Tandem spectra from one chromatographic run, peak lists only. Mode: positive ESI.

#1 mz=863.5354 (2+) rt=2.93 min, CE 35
**50-100%** 177.1112, 173.4612
**20-50%** 1669.9666, 1503.1693, 1357.8289, 918.9003, 855.5167, 452.3704, 221.1376, 202.6490, 178.1147
**5-20%** 1623.5317, 856.0264, 567.0975

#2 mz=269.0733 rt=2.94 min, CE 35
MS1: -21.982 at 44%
**50-100%** 269.0728, 70.0647
**20-50%** 98.0593

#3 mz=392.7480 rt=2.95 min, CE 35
**50-100%** 367.8875, 359.2392, 285.0893, 252.7914, 178.9742, 175.9707, 149.0225, 127.8997, 89.0591

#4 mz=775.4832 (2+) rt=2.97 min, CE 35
**50-100%** 177.1113, 133.0852
**20-50%** 243.1501, 221.1367, 173.4642
**5-20%** 679.4570, 523.4366, 468.6902, 460.2893, 298.9529, 282.7797, 272.1829, 199.1241, 175.0952

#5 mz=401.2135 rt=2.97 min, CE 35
**50-100%** 270.1435, 142.0490, 133.0851, 89.0592, 72.0804
**20-50%** 386.2193, 355.2008, 353.1862, 342.1939, 340.1888, 312.2574, 208.1831, 199.0707, 114.0544

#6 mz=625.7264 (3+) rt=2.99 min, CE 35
**50-100%** 199.1246, 177.1113, 173.4657, 173.4572
**20-50%** 1295.4861, 1272.7382, 1208.9578, 1196.3539, 1017.7141, 955.4250, 774.7273, 727.9764, 437.6798, 305.1404

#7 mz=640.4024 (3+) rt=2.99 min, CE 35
**50-100%** 177.1114, 173.4587
**20-50%** 1883.7874, 1006.6914, 454.3004, 314.1696, 269.3242, 251.6633, 178.3317, 173.4662, 169.5462, 157.7813

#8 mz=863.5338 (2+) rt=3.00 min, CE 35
**50-100%** 173.4608
**20-50%** 1650.0981, 1467.2672, 976.7269, 863.5264, 792.0067, 691.9786, 619.7195, 563.8156, 335.9143, 295.0777, 253.8008, 221.1366, 177.1110

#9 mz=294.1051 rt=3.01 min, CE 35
**50-100%** 294.1048, 175.4957, 173.4562, 106.4745, 100.3753, 99.4866, 87.0436, 80.7830, 73.5252, 59.7310

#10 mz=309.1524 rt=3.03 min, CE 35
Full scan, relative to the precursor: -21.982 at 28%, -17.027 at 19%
**50-100%** 309.1526
**20-50%** 59.0489
**5-20%** 297.9287, 249.0341, 222.1401, 142.0407, 115.0259, 95.9166

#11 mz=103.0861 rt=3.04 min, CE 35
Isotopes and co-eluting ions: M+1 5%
**50-100%** 86.0596

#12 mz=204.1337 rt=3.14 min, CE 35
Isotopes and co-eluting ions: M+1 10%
**50-100%** 204.1375, 116.9511, 98.0596
**20-50%** 189.1143, 188.1068, 180.9540, 157.9233, 63.9805, 62.9349, 59.9299
**5-20%** 56.0491

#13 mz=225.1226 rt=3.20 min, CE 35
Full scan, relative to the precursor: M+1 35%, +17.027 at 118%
**50-100%** 217.8991, 208.1833, 203.1634, 86.0960, 75.9958, 54.0724

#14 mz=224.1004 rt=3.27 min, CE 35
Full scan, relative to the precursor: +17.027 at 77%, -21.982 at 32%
**50-100%** 224.0998
**20-50%** 221.9040, 95.0598, 91.1126

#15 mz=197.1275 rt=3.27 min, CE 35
**50-100%** 98.0595
**20-50%** 126.0544, 70.0648

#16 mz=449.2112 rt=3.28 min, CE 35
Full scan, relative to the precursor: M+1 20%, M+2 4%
**50-100%** 236.0996

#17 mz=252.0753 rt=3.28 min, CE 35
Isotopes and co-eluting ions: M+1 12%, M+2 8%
**50-100%** 173.4577
**20-50%** 213.1409, 188.8193, 173.4667, 144.0322, 91.8388, 81.3346, 65.6602, 59.4757

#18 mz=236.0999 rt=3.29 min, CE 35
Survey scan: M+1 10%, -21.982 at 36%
**50-100%** 236.0995
**0-5%** 191.0787

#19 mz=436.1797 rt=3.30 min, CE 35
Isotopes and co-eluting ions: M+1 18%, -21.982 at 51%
**50-100%** 436.1789
**5-20%** 418.1682
**0-5%** 426.3545, 394.1004, 319.1372, 280.1257, 233.1050, 206.8154, 167.2130, 145.9774, 115.9090, 89.0591, 72.8821, 68.9706

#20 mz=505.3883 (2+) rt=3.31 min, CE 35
**50-100%** 177.1111, 173.4645, 133.0854
**20-50%** 362.2213, 274.1388, 221.1375, 173.4555
**5-20%** 715.1176, 366.5631, 265.1643, 238.1197, 224.8224, 185.6567, 146.0924

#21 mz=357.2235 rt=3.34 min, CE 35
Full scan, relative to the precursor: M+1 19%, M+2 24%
**50-100%** 296.2937
**20-50%** 148.1737, 109.9846, 94.0587

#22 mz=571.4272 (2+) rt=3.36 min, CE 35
**50-100%** 133.0852
**20-50%** 177.1113, 173.4602, 147.3615, 147.3515
**5-20%** 917.7326, 847.8578, 795.8414, 783.7824, 564.5517, 251.7585, 232.6923, 221.1374, 147.3733

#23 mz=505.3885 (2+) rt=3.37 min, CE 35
**50-100%** 173.4585, 133.0852
**20-50%** 573.1005, 547.3297, 370.0775, 362.2214, 340.4311, 221.1371, 177.1115
**5-20%** 485.2036, 174.7364, 155.0978, 132.0596, 117.0905

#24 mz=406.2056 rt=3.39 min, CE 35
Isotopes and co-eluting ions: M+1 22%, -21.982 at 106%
**50-100%** 406.2053
**5-20%** 388.1954
**0-5%** 365.7496, 347.0301, 323.9231, 225.1115, 75.9159

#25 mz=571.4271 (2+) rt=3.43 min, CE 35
**50-100%** 173.4570, 133.0851
**20-50%** 177.1112, 173.4662
**5-20%** 784.0007, 733.5762, 671.1843, 567.0541, 476.6576, 409.2417, 230.0990, 228.7240, 221.1371, 134.0888

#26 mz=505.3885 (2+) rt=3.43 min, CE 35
**50-100%** 591.3544, 362.2215, 177.1113, 133.0851
**20-50%** 957.4170, 421.1388, 358.0688, 278.1400, 221.1373, 199.1243, 173.4617, 147.3634, 147.3542, 147.3445

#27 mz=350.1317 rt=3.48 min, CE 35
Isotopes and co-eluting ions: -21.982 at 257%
**50-100%** 350.1314
**0-5%** 344.0129, 269.0135, 230.9827, 224.8683, 89.0591, 80.0762

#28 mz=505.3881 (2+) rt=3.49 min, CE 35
**50-100%** 177.1115, 173.4590, 133.0852
**20-50%** 692.6323, 424.4428, 362.2211, 221.1378
**5-20%** 782.7524, 620.8493, 545.0263, 322.4468, 315.0875, 209.3385, 179.8111

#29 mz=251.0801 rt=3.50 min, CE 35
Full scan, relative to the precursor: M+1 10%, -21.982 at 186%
**50-100%** 251.0799, 98.9836, 59.0488
**5-20%** 195.0991

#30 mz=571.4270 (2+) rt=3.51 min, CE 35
**50-100%** 177.1112, 133.0852
**20-50%** 428.2608, 409.2438, 300.4131, 296.1598, 173.4648, 173.4574, 147.3697, 147.3609, 147.3504, 147.3406, 117.0906
**5-20%** 461.1186

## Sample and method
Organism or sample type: Homo sapiens
Acquired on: Obitrap ID-X Tribrid
Decomposition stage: Skeletonised
Time: 790 days post-mortem
Clinical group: deceased body donor
Method: HILIC, positive ESI, metabolomics
Material: tibial bone
Title: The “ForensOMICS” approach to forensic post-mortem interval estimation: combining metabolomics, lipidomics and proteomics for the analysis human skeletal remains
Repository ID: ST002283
